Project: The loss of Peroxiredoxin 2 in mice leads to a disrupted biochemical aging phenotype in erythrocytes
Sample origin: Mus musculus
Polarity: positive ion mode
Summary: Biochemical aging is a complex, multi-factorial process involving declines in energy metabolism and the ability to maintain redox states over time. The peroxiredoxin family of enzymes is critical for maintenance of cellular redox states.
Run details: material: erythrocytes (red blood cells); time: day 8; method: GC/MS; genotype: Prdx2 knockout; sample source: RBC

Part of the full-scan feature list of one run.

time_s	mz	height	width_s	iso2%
303	221.2	6.3e4	1	-
303	193.1	1.1e5	1	-
303	280.5	7.9e4	2	-
303	89.1	9.0e4	1	-
303	76.1	1.1e5	7	-
304	169.9	6.5e4	1	-
305	116.1	2.3e5	1	-
305	186.2	1.2e5	1	-
306	100.2	2.4e5	1	-
306	187.5	1.0e5	2	-
306	56.1	8.9e4	5	-
306	120.2	7.1e4	2	-
306	66.1	6.6e4	3	-
306	85.7	2.3e5	2	-
306	96.1	1.1e5	1	-
306	282.1	6.4e4	2	-
306	58.1	1.0e5	3	-
306	146.4	9.7e4	2	-
306	85.2	7.7e4	2	-
307	59.1	1.5e5	3	-
307	231.3	1.0e5	1	-
307	133.2	1.2e5	2	-
307	71.4	8.8e4	2	-
307	216.0	8.0e4	1	-
307	131.2	8.1e4	1	-
308	267.1	1.1e5	2	-
308	204.4	6.9e4	1	-
308	68.6	9.9e4	2	-
308	193.1	8.9e4	1	-
309	146.0	9.3e4	3	-
309	65.8	7.8e4	2	-
309	69.2	7.4e4	1	-
309	51.2	6.5e4	3	-
310	72.5	2.1e5	2	-
311	149.2	9.5e4	2	-
311	193.2	6.0e4	2	-
312	146.3	1.3e5	2	-
313	115.4	7.1e4	1	-
313	170.1	6.8e4	2	-
314	192.9	6.7e4	3	-
314	52.2	6.2e4	1	-
314	192.2	1.7e5	2	-
314	242.2	1.0e5	1	-
314	100.0	9.2e4	2	-
314	283.1	6.0e4	1	-
314	119.8	6.0e4	3	-
315	117.1	7.5e4	3	-
315	191.1	1.2e5	1	-
316	66.1	8.3e4	2	-
317	96.2	6.6e4	2	-
317	120.1	8.2e4	3	-
317	131.2	7.0e4	1	-
317	179.3	5.9e4	2	-
317	146.1	1.2e5	1	-
317	151.4	6.7e4	1	-
318	70.1	1.1e5	2	-
318	196.1	7.3e4	1	-
318	84.1	1.2e5	2	-
318	193.2	6.5e4	2	-
319	100.0	8.8e4	1	-
319	281.1	2.1e5	2	-
319	188.4	1.2e5	2	-
319	282.1	9.0e4	1	-
320	51.1	2.0e5	1	-
320	79.1	1.3e5	1	-
320	133.0	1.2e5	3	-
320	145.7	1.2e5	1	-
320	206.4	1.1e5	2	-
320	104.1	1.0e5	2	-
320	63.1	9.5e4	1	-
320	119.9	7.3e4	2	-
320	89.3	7.2e4	2	-
320	117.0	7.1e4	2	-
320	78.1	1.8e5	2	-
320	103.1	1.3e5	2	-
320	119.1	1.1e5	1	-
320	66.1	1.0e5	6	-
320	55.3	1.0e5	1	-
320	57.1	9.8e4	2	-
320	52.1	7.9e4	2	-
320	115.1	7.3e4	2	-
320	76.1	1.2e5	2	-
323	144.2	1.8e5	1	-
323	146.3	1.2e5	1	-
323	209.1	9.8e4	2	-
323	202.3	8.2e4	1	-
323	100.0	6.9e4	3	-
323	188.1	1.5e5	2	-
324	241.1	2.3e5	1	-
325	86.3	6.5e4	2	-
325	159.3	1.5e5	2	-
325	144.2	8.7e4	1	-
325	103.1	8.6e4	2	-
325	145.3	7.4e4	2	-
325	101.1	5.9e4	1	-
325	175.4	5.9e4	1	-
326	146.5	2.3e5	3	-
326	191.1	2.2e5	2	-
326	337.2	2.1e5	1	-
326	247.4	1.8e5	1	-
326	189.2	1.8e5	2	-
326	192.2	1.7e5	3	-
326	116.1	1.6e5	2	-
326	252.1	1.6e5	1	-
326	232.2	1.6e5	1	-
326	168.2	1.5e5	1	-
326	59.1	1.4e5	2	-
326	338.1	1.3e5	1	-
326	149.2	1.3e5	2	-
326	100.1	1.3e5	1	-
326	193.1	1.3e5	2	-
326	159.0	1.2e5	1	-
326	295.2	9.0e4	1	-
326	155.1	8.2e4	1	-
326	298.1	8.2e4	1	-
326	158.2	7.9e4	1	-
326	102.2	7.7e4	1	-
326	190.2	7.2e4	1	-
326	143.3	6.4e4	1	-
326	245.2	6.1e4	1	-
326	63.1	5.9e4	2	-
326	148.1	2.3e5	2	-
326	205.2	2.3e5	1	-
326	224.2	2.0e5	1	-
326	133.1	1.8e5	2	-
326	219.8	1.6e5	1	-
326	150.1	1.5e5	1	-
326	129.9	1.2e5	1	-
326	131.1	1.1e5	3	-
326	189.0	1.0e5	2	-
326	170.2	8.5e4	2	-
326	219.0	7.6e4	1	-
326	115.2	7.2e4	2	-
326	117.1	5.9e4	2	-
326	220.5	1.9e5	2	-
327	125.2	6.9e4	2	-
327	96.1	6.3e4	3	-
327	99.2	1.8e5	2	-
328	57.1	6.0e4	5	-
328	70.1	2.0e5	2	-
328	86.1	1.5e5	1	-
328	84.2	1.2e5	2	-
328	100.1	1.2e5	2	-
328	128.2	7.3e4	1	-
329	206.0	6.5e4	4	-
329	206.6	2.2e5	2	-
329	253.2	6.4e4	1	-
329	211.1	7.9e4	2	14
330	281.2	1.5e5	1	-
331	66.1	6.9e4	6	-
332	149.1	7.3e4	1	-
332	190.9	6.6e4	2	-
332	146.3	1.3e5	2	-
332	114.2	9.6e4	1	-
332	84.2	1.5e5	1	-
332	56.2	8.1e4	1	-
332	267.0	6.0e4	2	-
333	392.0	1.1e5	1	-
333	68.5	6.0e4	1	-
333	146.0	7.8e4	4	-
334	120.0	5.9e4	4	-
334	191.2	2.5e5	1	-
334	190.6	2.0e5	2	-
334	336.2	1.8e5	1	14
334	219.7	1.7e5	2	-
334	59.1	1.3e5	1	-
334	193.1	1.3e5	1	-
334	252.2	9.7e4	1	-
334	216.0	9.5e4	1	-
334	232.1	9.4e4	1	-
334	211.1	6.8e4	1	-
334	174.3	6.6e4	1	-
334	204.4	6.1e4	2	-
334	192.2	2.1e5	1	-
334	189.1	2.1e5	1	-
334	188.2	2.0e5	1	-
334	133.1	1.9e5	1	-
334	148.1	1.9e5	1	-
334	247.3	1.7e5	1	-
334	71.3	1.5e5	1	-
334	250.2	1.2e5	1	-
334	76.1	1.0e5	2	-
334	151.2	1.0e5	1	-
334	131.2	1.0e5	1	-
334	68.5	9.0e4	1	-
334	103.0	7.6e4	1	-
334	196.1	7.6e4	1	-
334	210.2	7.6e4	1	-
334	66.1	7.6e4	2	-
334	158.1	7.4e4	1	-
334	57.3	7.1e4	2	-
334	173.9	6.9e4	1	-
334	190.1	6.6e4	1	-
335	219.0	8.6e4	1	-
336	65.9	6.9e4	2	-
336	209.0	6.3e4	2	-
336	280.8	8.4e4	1	-
337	282.2	6.1e4	2	-
337	206.7	1.9e5	1	-
338	96.1	7.2e4	3	-
338	191.3	1.0e5	2	-
338	146.4	2.2e5	1	-
338	58.1	1.0e5	1	-
338	193.1	1.0e5	1	-
338	188.2	9.3e4	4	-
338	242.2	8.6e4	2	-
338	176.1	8.1e4	1	-
338	117.1	7.6e4	1	-
338	120.0	7.2e4	2	-
338	119.1	6.7e4	1	-
338	78.0	6.6e4	3	-
339	221.1	1.7e5	1	22
339	133.1	1.7e5	1	-
339	131.1	1.4e5	1	-
339	243.2	1.3e5	1	-
339	177.1	1.2e5	1	-
339	100.1	1.2e5	1	-
339	59.2	1.1e5	2	-
339	175.1	9.0e4	1	-
339	145.2	8.4e4	2	-
339	157.8	7.9e4	1	-
339	71.1	7.8e4	2	-
339	224.1	6.6e4	1	-
339	151.3	1.6e5	2	-
339	145.7	1.1e5	2	-
339	282.1	9.7e4	1	-
339	266.0	8.3e4	1	-
339	283.2	1.1e5	1	-
339	190.9	1.0e5	1	-
341	70.1	8.0e4	1	-
341	120.0	1.0e5	2	-
341	131.1	7.8e4	2	-
341	56.2	7.8e4	3	-
341	392.0	6.9e4	1	-
342	55.8	7.2e4	3	-
342	392.4	6.8e4	1	-
342	98.0	7.9e4	2	-
343	206.4	7.5e4	2	-
343	86.2	8.1e4	1	-
343	120.2	7.1e4	2	-
344	144.3	8.2e4	2	-
344	133.1	6.6e4	2	-
344	191.9	5.9e4	2	-
344	144.1	9.2e4	2	-
345	174.2	1.4e5	1	12
345	130.0	1.0e5	2	-
345	202.2	9.2e4	1	-
345	71.3	8.2e4	3	-
345	131.2	7.9e4	2	-
345	221.2	6.9e4	2	-
345	190.2	6.6e4	1	-
345	193.2	6.6e4	3	-
346	145.2	6.4e4	2	-
346	146.2	1.9e5	2	-
346	51.0	6.8e4	2	-
347	198.1	1.0e5	1	-
347	149.1	6.3e4	2	-
348	255.2	8.1e4	2	-
348	133.1	1.4e5	2	-
348	210.1	7.9e4	2	-
348	227.0	6.3e4	1	-
348	270.3	7.0e4	1	-
349	72.0	1.0e5	4	-
349	209.1	9.9e4	4	-
349	120.2	7.0e4	2	-
349	68.3	6.0e4	2	-
349	173.0	1.8e5	1	-
349	253.2	1.4e5	1	-
349	56.1	7.7e4	2	-
349	172.2	6.9e4	1	-
349	327.1	6.6e4	1	-
349	170.0	6.6e4	3	-
350	72.4	2.3e5	2	-
350	74.1	1.3e5	4	-
350	76.1	1.0e5	8	-
351	191.2	1.4e5	1	-
352	206.4	1.6e5	2	-
352	193.1	6.4e4	1	-
352	221.0	7.0e4	2	-
353	58.1	7.1e4	1	-
353	77.5	6.3e4	2	-
354	120.0	6.4e4	3	-
355	191.1	1.1e5	2	-
356	189.3	9.8e4	1	-
356	145.7	6.7e4	2	-
356	147.9	6.7e4	4	-
356	66.1	9.2e4	2	-
357	282.2	6.0e4	3	-
358	120.3	6.0e4	4	-
358	188.3	1.2e5	2	-
358	98.1	1.2e5	1	-
358	100.1	8.7e4	2	-
358	55.1	7.0e4	2	-
358	131.1	1.1e5	2	-
358	172.2	8.9e4	1	-
358	133.0	8.4e4	4	-
358	56.1	8.1e4	4	-
358	87.1	7.3e4	1	-
358	170.2	7.1e4	2	-
359	66.1	2.1e5	1	-
359	99.0	1.3e5	2	-
359	173.1	1.1e5	1	11
359	144.9	9.8e4	3	-
359	70.1	8.7e4	1	-
359	132.2	7.3e4	2	-
359	115.1	6.4e4	1	-
359	59.1	1.4e5	2	-
359	79.1	1.1e5	1	-
359	130.1	1.1e5	2	-
359	71.2	7.3e4	2	-
359	71.0	7.2e4	3	-
360	72.0	1.3e5	5	-
360	205.9	6.6e4	2	-
361	198.2	8.1e4	1	-
361	58.1	6.6e4	4	-
361	114.4	5.9e4	1	-
361	221.3	5.9e4	2	-
362	163.2	6.7e4	2	-
362	70.0	7.8e4	2	-
362	123.2	6.0e4	2	-
362	191.2	1.4e5	1	-
362	120.0	8.6e4	2	-
362	193.0	8.6e4	3	-
363	179.1	1.4e5	2	-
363	105.1	7.1e4	1	-
363	135.1	1.1e5	2	-
363	133.1	7.9e4	2	-
364	281.1	1.0e5	2	-
365	237.1	6.0e4	3	-
365	96.0	8.2e4	7	-
365	146.4	1.1e5	3	-
366	149.2	6.4e4	2	-
366	191.1	1.1e5	3	-
368	216.2	1.4e5	1	-
368	56.2	1.1e5	2	-
368	58.1	6.7e4	2	-
368	99.2	1.1e5	2	-
368	115.9	6.4e4	2	-
369	115.1	1.6e5	1	-
369	128.1	1.3e5	1	-
369	341.0	7.6e4	2	-
369	143.0	8.6e4	2	-
369	96.2	8.4e4	3	-
369	281.2	9.6e4	2	-
369	201.2	8.8e4	1	-
370	72.1	2.2e5	3	-
370	117.1	1.0e5	1	-
370	265.2	6.1e4	1	-
372	280.8	2.1e5	2	-
372	267.2	1.8e5	1	-
372	145.7	1.6e5	1	-
372	114.1	1.5e5	2	-
372	268.1	1.4e5	1	-
372	318.1	1.1e5	1	-
372	280.0	1.0e5	2	-
372	129.2	9.7e4	2	-
372	254.6	8.9e4	1	-
372	310.5	8.6e4	2	-
372	62.0	8.6e4	1	-
372	202.0	8.3e4	2	-
372	278.1	6.8e4	1	-
372	126.0	6.8e4	2	-
372	163.1	2.5e5	1	-
372	311.1	2.5e5	1	-
372	120.1	2.5e5	1	-
372	85.1	2.3e5	1	-
372	223.2	2.3e5	2	-
372	188.1	2.3e5	1	-
372	255.2	2.2e5	1	19
372	107.0	2.1e5	1	-
372	56.1	2.1e5	1	-
372	197.1	2.0e5	1	-
372	87.1	2.0e5	1	-
372	222.2	1.9e5	1	-
372	290.1	1.9e5	2	-
372	178.1	1.9e5	1	-
372	150.1	1.8e5	1	-
372	195.9	1.8e5	1	-
372	79.0	1.7e5	2	-
372	310.2	1.7e5	2	-
372	180.1	1.6e5	1	-
372	309.5	1.5e5	1	-
372	66.1	1.5e5	1	-
372	187.3	1.5e5	1	-
372	130.0	1.4e5	2	-
372	202.5	1.4e5	1	-
372	176.0	1.4e5	1	-
372	166.1	1.4e5	2	-
372	161.0	1.4e5	2	-
372	287.0	1.3e5	1	-
372	163.9	1.1e5	1	-
372	126.3	1.0e5	2	-
372	289.1	1.0e5	2	-
372	113.1	1.0e5	1	-
372	307.6	1.0e5	1	-
372	144.3	1.0e5	1	-
372	229.2	9.8e4	1	-
372	53.1	8.9e4	1	-
372	101.2	8.3e4	2	-
372	308.6	8.1e4	1	-
